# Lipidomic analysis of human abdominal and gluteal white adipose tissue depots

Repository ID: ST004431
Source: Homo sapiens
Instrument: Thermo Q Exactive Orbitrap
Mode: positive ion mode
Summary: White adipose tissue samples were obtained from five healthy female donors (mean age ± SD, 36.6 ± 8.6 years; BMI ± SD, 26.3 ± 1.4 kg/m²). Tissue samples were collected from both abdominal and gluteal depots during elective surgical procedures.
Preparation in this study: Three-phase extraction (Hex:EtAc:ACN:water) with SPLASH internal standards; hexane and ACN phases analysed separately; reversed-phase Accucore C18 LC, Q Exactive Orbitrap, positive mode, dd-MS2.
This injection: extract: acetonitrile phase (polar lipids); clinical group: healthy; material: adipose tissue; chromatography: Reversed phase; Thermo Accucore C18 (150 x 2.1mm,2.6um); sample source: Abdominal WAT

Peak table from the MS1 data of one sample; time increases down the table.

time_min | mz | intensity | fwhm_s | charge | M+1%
0.89 | 310.223 | 2.5e5 | 11 | - | -
0.89 | 711.407 | 2.3e5 | 11 | - | -
0.89 | 306.244 | 1.5e5 | 19 | - | -
0.89 | 252.189 | 1.2e5 | 16 | - | -
0.94 | 299.111 | 5.9e5 | 8 | - | -
0.94 | 328.285 | 3.8e5 | 16 | - | -
0.94 | 280.186 | 2.0e5 | 27 | - | -
0.94 | 724.512 | 1.0e5 | 11 | - | -
0.98 | 253.180 | 5.3e5 | 16 | - | -
0.98 | 520.818 | 4.6e5 | 19 | 2 | 52
0.98 | 491.797 | 3.8e5 | 27 | - | -
0.98 | 456.794 | 3.5e5 | 21 | - | -
0.98 | 338.270 | 3.1e5 | 21 | - | -
0.98 | 306.264 | 2.9e5 | 8 | - | -
0.98 | 281.174 | 2.5e5 | 19 | - | -
0.98 | 283.191 | 2.4e5 | 35 | - | -
0.98 | 302.233 | 2.1e5 | 37 | - | -
0.98 | 768.538 | 1.9e5 | 30 | - | -
0.98 | 263.163 | 1.9e5 | 16 | - | -
0.98 | 868.554 | 1.5e5 | 11 | - | -
0.98 | 293.174 | 1.3e5 | 35 | - | -
0.98 | 342.101 | 1.3e5 | 11 | - | -
0.98 | 300.217 | 1.3e5 | 29 | - | -
1.03 | 273.185 | 3.9e5 | 11 | - | -
1.03 | 379.246 | 3.2e5 | 13 | - | -
1.03 | 332.872 | 3.2e5 | 21 | 3 | 73
1.03 | 311.222 | 2.7e5 | 43 | - | -
1.03 | 316.248 | 2.3e5 | 19 | - | -
1.03 | 255.159 | 2.2e5 | 29 | - | -
1.03 | 271.191 | 1.8e5 | 19 | - | -
1.03 | 265.180 | 1.5e5 | 30 | - | -
1.03 | 297.206 | 1.5e5 | 19 | - | -
1.03 | 342.264 | 1.4e5 | 21 | - | -
1.03 | 269.175 | 1.4e5 | 32 | - | -
1.03 | 321.205 | 1.4e5 | 24 | - | -
1.07 | 461.328 | 6.4e5 | 14 | 2 | 47
1.07 | 294.862 | 5.8e5 | 29 | - | -
1.07 | 255.196 | 5.8e5 | 14 | - | -
1.07 | 483.341 | 5.5e5 | 11 | - | -
1.07 | 300.254 | 4.9e5 | 14 | - | -
1.07 | 616.464 | 4.6e5 | 8 | - | -
1.07 | 286.238 | 4.6e5 | 48 | - | -
1.07 | 277.144 | 4.4e5 | 11 | - | -
1.07 | 256.851 | 4.1e5 | 29 | - | -
1.07 | 301.165 | 3.8e5 | 11 | - | -
1.07 | 513.810 | 3.7e5 | 27 | - | -
1.07 | 277.178 | 3.6e5 | 14 | - | -
1.07 | 344.220 | 3.5e5 | 11 | - | -
1.07 | 505.354 | 3.5e5 | 14 | - | -
1.07 | 266.175 | 3.3e5 | 14 | - | -
1.07 | 313.238 | 2.6e5 | 43 | - | -
1.07 | 362.866 | 2.1e5 | 150 | - | -
1.07 | 302.270 | 2.1e5 | 24 | - | -
1.07 | 281.211 | 2.0e5 | 29 | - | -
1.07 | 285.206 | 2.0e5 | 21 | - | -
1.07 | 328.249 | 2.0e5 | 56 | - | -
1.07 | 406.787 | 1.8e5 | 29 | - | -
1.07 | 307.189 | 1.8e5 | 19 | - | -
1.07 | 350.893 | 1.5e5 | 125 | - | -
1.07 | 400.307 | 1.4e5 | 21 | - | -
1.07 | 418.881 | 1.2e5 | 104 | - | -
1.07 | 344.243 | 1.1e5 | 21 | - | -
1.07 | 335.221 | 1.0e5 | 37 | - | -
1.12 | 300.271 | 5.4e5 | 8 | - | -
1.12 | 417.803 | 5.3e5 | 8 | - | -
1.12 | 256.264 | 5.0e5 | 11 | - | -
1.12 | 439.315 | 4.9e5 | 11 | 2 | 80
1.12 | 816.569 | 4.7e5 | 13 | 1 | 48
1.12 | 417.301 | 4.0e5 | 16 | - | -
1.12 | 400.248 | 3.6e5 | 11 | - | -
1.12 | 362.289 | 3.5e5 | 13 | - | -
1.12 | 330.265 | 3.2e5 | 16 | - | -
1.12 | 311.185 | 2.8e5 | 21 | - | -
1.12 | 414.286 | 2.7e5 | 27 | - | -
1.12 | 278.894 | 2.1e5 | 273 | - | -
1.12 | 860.594 | 2.1e5 | 16 | - | -
1.12 | 570.826 | 1.9e5 | 29 | 2 | 72
1.12 | 412.768 | 1.8e5 | 37 | - | -
1.12 | 277.216 | 1.8e5 | 54 | - | -
1.16 | 526.331 | 5.8e5 | 11 | - | -
1.16 | 260.223 | 5.7e5 | 21 | - | -
1.16 | 498.299 | 4.8e5 | 8 | - | -
1.16 | 503.254 | 3.7e5 | 11 | - | -
1.16 | 251.201 | 3.5e5 | 35 | - | -
1.16 | 674.505 | 3.2e5 | 8 | - | -
1.16 | 356.280 | 2.5e5 | 21 | - | -
1.16 | 290.189 | 2.2e5 | 21 | - | -
1.16 | 253.217 | 1.8e5 | 67 | - | -
1.16 | 325.238 | 1.4e5 | 30 | - | -
1.16 | 342.228 | 1.2e5 | 24 | - | -
1.16 | 268.199 | 1.2e5 | 32 | - | -
1.16 | 326.233 | 1.1e5 | 29 | - | -
1.16 | 432.784 | 1.0e5 | 24 | - | -
1.16 | 311.869 | 9.7e4 | 117 | - | -
1.16 | 267.232 | 9.4e4 | 77 | - | -
1.21 | 321.243 | 6.3e5 | 16 | - | -
1.21 | 314.269 | 5.4e5 | 38 | - | -
1.21 | 316.285 | 5.0e5 | 16 | - | -
1.21 | 263.201 | 2.7e5 | 16 | - | -
1.21 | 375.767 | 2.1e5 | 32 | - | -
1.21 | 334.296 | 2.0e5 | 11 | - | -
1.21 | 299.222 | 1.8e5 | 32 | - | -
1.21 | 291.195 | 1.7e5 | 29 | - | -
1.21 | 414.868 | 1.1e5 | 150 | - | -
1.25 | 307.249 | 6.2e5 | 8 | - | -
1.25 | 395.291 | 4.7e5 | 19 | - | -
1.25 | 316.266 | 4.6e5 | 13 | - | -
1.25 | 384.312 | 2.4e5 | 19 | - | -
1.25 | 293.212 | 2.0e5 | 77 | - | -
1.25 | 370.296 | 1.7e5 | 35 | - | -
1.30 | 286.311 | 4.4e5 | 11 | - | -
1.30 | 343.296 | 3.6e5 | 21 | - | -
1.30 | 271.170 | 2.6e5 | 11 | - | -
1.30 | 344.280 | 2.1e5 | 24 | - | -
1.30 | 341.233 | 1.0e5 | 40 | - | -
1.30 | 368.823 | 9.1e4 | 120 | - | -
1.30 | 282.906 | 7.9e4 | 64 | - | -
1.34 | 297.243 | 5.4e5 | 101 | 1 | 21
1.34 | 325.201 | 4.4e5 | 11 | - | -
1.34 | 283.227 | 3.6e5 | 24 | - | -
1.34 | 372.137 | 3.3e5 | 11 | - | -
1.34 | 392.353 | 2.7e5 | 11 | - | -
1.34 | 341.269 | 1.8e5 | 16 | - | -
1.34 | 305.210 | 1.4e5 | 16 | - | -
1.34 | 330.301 | 1.3e5 | 19 | - | -
1.34 | 408.852 | 6.4e4 | 29 | - | -
1.34 | 363.763 | 4.8e4 | 13 | - | -
1.39 | 288.290 | 6.2e5 | 24 | - | -
1.39 | 391.210 | 3.0e5 | 8 | - | -
1.39 | 386.254 | 1.8e5 | 27 | - | -
1.39 | 358.296 | 1.8e5 | 40 | - | -
1.39 | 385.317 | 1.6e5 | 13 | - | -
1.39 | 790.590 | 1.2e5 | 16 | - | -
1.39 | 343.132 | 1.2e5 | 16 | - | -
1.39 | 323.222 | 1.1e5 | 19 | - | -
1.39 | 307.227 | 1.0e5 | 21 | - | -
1.43 | 376.307 | 4.2e5 | 13 | - | -
1.43 | 360.312 | 2.4e5 | 11 | - | -
1.43 | 309.206 | 2.1e5 | 51 | - | -
1.43 | 332.280 | 2.0e5 | 13 | - | -
1.43 | 337.236 | 1.8e5 | 19 | - | -
1.43 | 453.326 | 1.2e5 | 16 | - | -
1.43 | 404.338 | 6.9e4 | 13 | - | -
1.48 | 325.163 | 4.6e5 | 11 | - | -
1.48 | 348.239 | 3.0e5 | 11 | - | -
1.48 | 309.243 | 1.1e5 | 35 | - | -
1.48 | 352.322 | 6.1e4 | 35 | - | -
1.48 | 428.338 | 5.5e4 | 43 | - | -
1.48 | 278.248 | 4.7e4 | 11 | - | -
1.48 | 319.880 | 4.6e4 | 37 | - | -
1.52 | 315.136 | 5.7e5 | 13 | - | -
1.52 | 343.155 | 5.5e5 | 8 | - | -
1.52 | 328.257 | 4.7e4 | 67 | - | -
1.52 | 286.949 | 4.4e4 | 101 | - | -
1.52 | 545.462 | 4.4e4 | 11 | - | -
1.56 | 351.253 | 1.4e5 | 11 | - | -
1.56 | 339.217 | 9.8e4 | 22 | - | -
1.56 | 286.275 | 7.3e4 | 19 | - | -
1.56 | 460.364 | 6.5e4 | 72 | - | -
1.56 | 337.201 | 6.4e4 | 16 | - | -
1.56 | 386.291 | 5.5e4 | 22 | - | -
1.56 | 284.909 | 4.2e4 | 61 | - | -
1.61 | 265.217 | 2.8e5 | 13 | - | -
1.61 | 293.176 | 2.7e5 | 8 | - | -
1.61 | 319.226 | 1.4e5 | 51 | - | -
1.61 | 384.348 | 1.1e5 | 19 | - | -
1.61 | 400.343 | 7.0e4 | 27 | - | -
1.66 | 477.098 | 1.3e5 | 16 | - | -
1.66 | 398.328 | 1.3e5 | 40 | - | -
1.66 | 612.558 | 5.8e4 | 16 | - | -
1.66 | 554.856 | 5.0e4 | 45 | - | -
1.66 | 626.537 | 4.3e4 | 24 | - | -
1.70 | 310.236 | 5.9e5 | 8 | - | -
1.70 | 346.313 | 5.7e5 | 11 | 1 | 27
1.70 | 616.178 | 3.1e5 | 16 | 1 | 37
1.70 | 353.269 | 1.9e5 | 32 | - | -
1.70 | 660.491 | 1.7e5 | 11 | - | -
1.70 | 345.317 | 1.5e5 | 11 | - | -
1.70 | 298.275 | 9.1e4 | 21 | - | -
1.70 | 478.353 | 8.4e4 | 13 | - | -
1.70 | 323.259 | 8.3e4 | 56 | - | -
1.70 | 442.126 | 7.8e4 | 19 | - | -
1.70 | 499.080 | 7.4e4 | 13 | - | -
1.70 | 648.387 | 7.2e4 | 19 | - | -
1.70 | 358.152 | 7.1e4 | 19 | - | -
1.70 | 493.124 | 5.4e4 | 11 | - | -
1.70 | 374.291 | 4.7e4 | 32 | - | -
1.70 | 315.254 | 4.5e4 | 43 | - | -
1.70 | 363.871 | 4.1e4 | 40 | - | -
1.74 | 616.464 | 2.9e5 | 13 | - | -
1.74 | 269.248 | 1.9e5 | 21 | - | -
1.74 | 486.869 | 6.8e4 | 128 | - | -
1.74 | 314.306 | 6.6e4 | 19 | - | -
1.74 | 333.241 | 6.5e4 | 37 | - | -
1.74 | 291.232 | 6.0e4 | 29 | - | -
1.79 | 572.438 | 3.4e5 | 11 | - | -
1.79 | 542.326 | 8.1e4 | 13 | - | -
1.83 | 528.412 | 4.0e5 | 13 | - | -
1.83 | 328.322 | 2.1e5 | 16 | - | -
1.83 | 280.264 | 1.8e5 | 11 | - | -
1.83 | 320.257 | 1.6e5 | 13 | - | -
1.83 | 362.327 | 7.8e4 | 21 | - | -
1.83 | 424.838 | 3.9e4 | 32 | - | -
1.88 | 484.386 | 5.3e5 | 13 | - | -
1.88 | 314.342 | 4.3e5 | 8 | - | -
1.88 | 548.348 | 2.8e5 | 8 | - | -
1.88 | 460.295 | 2.7e5 | 11 | - | -
1.88 | 296.259 | 2.7e5 | 11 | - | -
1.88 | 504.321 | 2.7e5 | 8 | - | -
1.88 | 415.390 | 2.2e5 | 13 | - | -
1.88 | 453.347 | 2.0e5 | 11 | - | -
1.88 | 592.374 | 2.0e5 | 13 | - | -
1.88 | 294.879 | 1.8e5 | 192 | - | -
1.88 | 372.312 | 1.4e5 | 37 | - | -
1.88 | 532.386 | 1.4e5 | 11 | - | -
1.88 | 469.394 | 1.2e5 | 11 | - | -
1.88 | 337.275 | 8.8e4 | 37 | - | -
1.88 | 369.301 | 7.5e4 | 24 | - | -
1.88 | 456.335 | 7.3e4 | 13 | - | -
1.88 | 518.325 | 6.0e4 | 16 | - | -
1.88 | 432.333 | 4.8e4 | 45 | - | -
1.88 | 335.258 | 4.4e4 | 37 | - | -
1.92 | 420.385 | 3.2e5 | 11 | - | -
1.92 | 371.327 | 3.1e5 | 11 | - | -
1.92 | 255.233 | 2.4e5 | 26 | - | -
1.92 | 488.360 | 2.0e5 | 13 | - | -
1.92 | 281.174 | 1.6e5 | 13 | - | -
1.92 | 374.327 | 1.2e5 | 11 | - | -
1.92 | 545.462 | 4.2e4 | 21 | - | -
1.92 | 435.871 | 3.6e4 | 16 | - | -
1.96 | 273.186 | 4.9e5 | 11 | - | -
1.96 | 440.360 | 4.7e5 | 13 | - | -
1.96 | 444.333 | 1.9e5 | 13 | - | -
1.96 | 311.259 | 1.5e5 | 51 | - | -
1.96 | 356.317 | 1.3e5 | 43 | - | -
2.01 | 396.333 | 4.8e5 | 11 | - | -
2.01 | 370.296 | 1.8e5 | 13 | - | -
2.01 | 379.307 | 5.4e4 | 19 | - | -
2.01 | 382.838 | 4.3e4 | 27 | - | -
2.05 | 498.402 | 3.8e5 | 29 | - | -
2.05 | 352.307 | 3.5e5 | 11 | - | -
2.05 | 335.280 | 2.1e5 | 13 | - | -
2.05 | 718.533 | 1.5e5 | 11 | - | -
2.05 | 386.327 | 1.0e5 | 48 | - | -
2.05 | 366.301 | 8.7e4 | 24 | - | -
2.05 | 305.248 | 5.5e4 | 56 | - | -
2.10 | 414.184 | 2.4e5 | 13 | - | -
2.10 | 316.322 | 1.8e5 | 16 | - | -
2.10 | 674.507 | 1.7e5 | 11 | - | -
2.10 | 468.310 | 1.3e5 | 11 | - | -
2.10 | 370.333 | 1.2e5 | 42 | - | -
2.14 | 332.332 | 6.2e5 | 11 | 1 | 24
2.14 | 273.254 | 6.1e5 | 8 | - | -
2.14 | 454.375 | 3.7e5 | 32 | 1 | 24
2.14 | 305.269 | 3.4e5 | 13 | - | -
2.14 | 630.480 | 2.8e5 | 11 | - | -
2.14 | 766.533 | 1.2e5 | 11 | - | -
2.14 | 396.275 | 1.1e5 | 11 | - | -
2.14 | 491.113 | 8.8e4 | 29 | - | -
2.14 | 439.151 | 7.8e4 | 91 | - | -
2.14 | 372.167 | 5.9e4 | 16 | - | -
2.14 | 513.096 | 5.0e4 | 16 | - | -
2.19 | 291.254 | 6.2e5 | 13 | 1 | 15
2.19 | 308.280 | 3.5e5 | 13 | - | -
2.19 | 722.507 | 2.9e5 | 11 | 1 | 43
2.19 | 586.454 | 2.5e5 | 13 | - | -
2.19 | 322.296 | 2.3e5 | 16 | - | -
2.19 | 568.342 | 9.5e4 | 16 | - | -
2.19 | 367.210 | 7.0e4 | 19 | - | -
2.19 | 456.142 | 5.4e4 | 16 | - | -
2.19 | 507.139 | 5.3e4 | 16 | - | -
2.19 | 527.368 | 4.4e4 | 45 | - | -
2.19 | 272.945 | 4.4e4 | 50 | - | -
2.19 | 385.813 | 4.2e4 | 24 | - | -
2.19 | 377.311 | 3.9e4 | 40 | - | -
2.23 | 783.406 | 5.2e5 | 11 | - | -
2.23 | 389.113 | 3.2e5 | 11 | - | -
2.23 | 494.326 | 2.7e5 | 13 | 1 | 28
2.23 | 354.337 | 1.3e5 | 19 | - | -
2.23 | 391.108 | 6.7e4 | 11 | - | -
2.23 | 624.443 | 5.3e4 | 64 | - | -
2.23 | 261.222 | 4.2e4 | 21 | - | -
2.23 | 404.338 | 3.6e4 | 29 | - | -
2.23 | 359.372 | 3.5e4 | 29 | - | -
2.27 | 348.239 | 6.3e5 | 8 | - | -
2.27 | 542.428 | 3.6e5 | 29 | 1 | 31
2.27 | 376.270 | 2.1e5 | 11 | - | -
2.27 | 441.331 | 1.7e5 | 11 | - | -
2.27 | 305.913 | 1.4e5 | 288 | - | -
2.27 | 271.191 | 1.0e5 | 19 | - | -
2.27 | 580.417 | 8.2e4 | 72 | - | -
2.27 | 291.231 | 5.0e4 | 13 | - | -
2.27 | 314.306 | 4.9e4 | 19 | - | -
2.27 | 396.368 | 3.6e4 | 19 | - | -
2.32 | 852.570 | 2.0e5 | 11 | - | -
2.32 | 499.405 | 1.1e5 | 29 | - | -
2.32 | 363.251 | 8.7e4 | 21 | - | -
2.32 | 430.855 | 7.7e4 | 128 | - | -
2.32 | 383.317 | 5.5e4 | 21 | - | -
2.32 | 404.820 | 3.5e4 | 27 | - | -
2.36 | 762.455 | 4.6e5 | 11 | 1 | 46
2.36 | 767.412 | 3.3e5 | 11 | 1 | 56
2.36 | 808.544 | 3.1e5 | 11 | - | -
2.36 | 507.371 | 1.8e5 | 13 | - | -
2.36 | 790.487 | 1.6e5 | 19 | - | -
2.36 | 820.601 | 1.5e5 | 11 | 1 | 58
2.36 | 558.403 | 1.1e5 | 78 | 2 | 55
2.36 | 419.819 | 7.7e4 | 16 | - | -
2.36 | 602.429 | 7.7e4 | 99 | 2 | 73
2.36 | 446.349 | 4.5e4 | 56 | - | -
2.41 | 764.517 | 3.5e5 | 11 | - | -
2.41 | 776.575 | 3.3e5 | 11 | 1 | 42
2.41 | 372.348 | 1.4e5 | 13 | - | -
2.41 | 325.274 | 8.8e4 | 69 | - | -
2.41 | 394.331 | 6.7e4 | 19 | - | -
2.41 | 580.919 | 5.5e4 | 37 | - | -
2.45 | 732.549 | 5.5e5 | 11 | 1 | 39
2.45 | 410.349 | 2.9e5 | 16 | 1 | 22
2.45 | 485.358 | 1.9e5 | 8 | - | -
2.45 | 536.391 | 1.3e5 | 51 | - | -
2.50 | 281.296 | 4.4e5 | 11 | - | -
2.50 | 720.491 | 3.0e5 | 11 | - | -
2.50 | 463.344 | 2.0e5 | 8 | - | -
2.50 | 282.280 | 1.7e5 | 11 | - | -
2.50 | 542.323 | 7.4e4 | 19 | - | -
2.50 | 441.888 | 7.3e4 | 128 | - | -
2.50 | 505.856 | 4.2e4 | 53 | - | -
2.54 | 366.322 | 1.5e5 | 13 | - | -
2.54 | 324.290 | 1.5e5 | 8 | - | -
2.54 | 486.380 | 1.2e5 | 13 | - | -
2.54 | 349.296 | 9.5e4 | 40 | - | -
2.54 | 293.248 | 6.4e4 | 35 | - | -
2.54 | 401.176 | 4.2e4 | 56 | - | -
2.58 | 397.296 | 2.6e5 | 11 | - | -
2.58 | 374.364 | 2.4e5 | 8 | - | -
2.58 | 329.281 | 2.2e5 | 11 | - | -
2.58 | 339.290 | 1.9e5 | 16 | - | -
2.58 | 442.353 | 1.7e5 | 13 | - | -
2.58 | 419.317 | 1.5e5 | 13 | - | -
2.58 | 514.377 | 1.4e5 | 48 | 2 | 62
2.58 | 412.380 | 1.2e5 | 11 | - | -
2.58 | 443.292 | 1.2e5 | 16 | - | -
2.58 | 511.305 | 9.7e4 | 16 | - | -
2.58 | 536.893 | 6.6e4 | 78 | - | -
2.58 | 750.454 | 6.6e4 | 16 | - | -
2.58 | 271.155 | 6.0e4 | 11 | - | -
2.58 | 509.876 | 5.2e4 | 115 | - | -
2.58 | 510.391 | 4.7e4 | 74 | - | -
2.63 | 730.465 | 5.9e5 | 13 | - | -
2.63 | 735.420 | 4.4e5 | 13 | 1 | 46
2.63 | 478.294 | 4.0e5 | 11 | 1 | 27
2.63 | 482.326 | 3.9e5 | 13 | - | -
2.63 | 776.575 | 3.6e5 | 11 | - | -
2.63 | 336.311 | 3.6e5 | 19 | 1 | 20
2.63 | 319.285 | 3.2e5 | 21 | - | -
2.63 | 438.323 | 2.5e5 | 11 | - | -
2.63 | 307.191 | 9.7e4 | 13 | - | -
2.63 | 604.443 | 7.3e4 | 13 | - | -
2.63 | 368.317 | 5.2e4 | 11 | - | -
2.63 | 442.126 | 4.2e4 | 40 | - | -
2.63 | 618.350 | 4.1e4 | 19 | - | -
2.67 | 316.285 | 2.3e5 | 11 | - | -
2.67 | 334.311 | 1.5e5 | 8 | - | -
2.67 | 492.365 | 1.5e5 | 35 | 2 | 51
2.67 | 442.335 | 6.1e4 | 16 | - | -
2.67 | 376.326 | 4.4e4 | 53 | - | -
2.67 | 363.871 | 4.3e4 | 35 | - | -
2.72 | 375.251 | 3.2e5 | 13 | - | -
2.72 | 384.311 | 1.3e5 | 11 | - | -
2.72 | 613.427 | 1.3e5 | 19 | 1 | 46
2.72 | 560.417 | 9.0e4 | 16 | - | -
2.72 | 297.207 | 7.6e4 | 16 | - | -
2.72 | 453.167 | 4.7e4 | 37 | - | -
2.76 | 762.455 | 2.3e5 | 24 | 1 | 38
2.76 | 470.352 | 2.0e5 | 24 | 2 | 58
2.76 | 311.295 | 1.9e5 | 13 | - | -
2.76 | 331.225 | 1.8e5 | 13 | - | -
2.76 | 326.269 | 1.2e5 | 13 | - | -
2.76 | 252.218 | 4.7e4 | 93 | - | -
2.81 | 443.422 | 4.5e5 | 13 | 1 | 34
2.81 | 342.374 | 4.3e5 | 11 | - | -
2.81 | 749.401 | 2.6e5 | 11 | - | -
2.81 | 744.445 | 2.5e5 | 11 | - | -
2.81 | 253.180 | 2.4e5 | 19 | - | -
2.81 | 448.339 | 2.4e5 | 16 | 2 | 46
2.81 | 450.322 | 1.4e5 | 11 | - | -
2.81 | 878.642 | 1.0e5 | 16 | - | -
2.81 | 772.478 | 8.8e4 | 13 | - | -
2.81 | 302.306 | 8.6e4 | 21 | - | -
2.81 | 422.291 | 6.5e4 | 21 | - | -
2.85 | 834.616 | 2.2e5 | 19 | 1 | 39
2.85 | 760.475 | 2.2e5 | 11 | - | -
2.85 | 426.325 | 1.9e5 | 16 | - | -
2.85 | 737.400 | 1.6e5 | 13 | - | -
2.85 | 546.357 | 1.6e5 | 11 | - | -
2.85 | 350.306 | 1.1e5 | 21 | - | -
2.85 | 472.365 | 8.5e4 | 27 | - | -
2.85 | 513.096 | 4.2e4 | 38 | - | -
2.90 | 270.280 | 8.7e4 | 38 | - | -
2.90 | 497.425 | 8.5e4 | 32 | - | -
